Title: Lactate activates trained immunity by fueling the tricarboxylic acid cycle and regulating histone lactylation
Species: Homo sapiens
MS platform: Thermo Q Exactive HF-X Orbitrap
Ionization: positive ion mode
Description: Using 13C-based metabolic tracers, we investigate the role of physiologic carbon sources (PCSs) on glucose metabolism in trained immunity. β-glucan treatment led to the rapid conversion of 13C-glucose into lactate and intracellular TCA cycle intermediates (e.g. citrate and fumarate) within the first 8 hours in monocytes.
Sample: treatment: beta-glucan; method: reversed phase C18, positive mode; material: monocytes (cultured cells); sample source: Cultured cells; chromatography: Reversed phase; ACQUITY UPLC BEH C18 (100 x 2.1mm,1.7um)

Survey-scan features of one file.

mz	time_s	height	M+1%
293.097	806	2.1e4	-
294.883	806	1.9e4	-
215.912	807	3.8e4	-
172.973	807	2.0e4	-
195.966	810	3.9e4	-
172.992	810	3.1e4	-
172.992	814	2.4e4	-
172.981	814	2.1e4	-
172.973	819	2.1e4	-
172.992	827	1.8e4	-
172.992	829	2.0e4	-
172.973	834	2.0e4	-
170.982	841	1.7e5	-
158.961	850	3.2e5	-
194.118	850	2.6e5	-
172.992	855	1.7e4	-
172.992	858	1.6e4	-
172.973	861	2.1e4	-
172.992	867	1.6e4	-
172.992	884	1.7e4	-
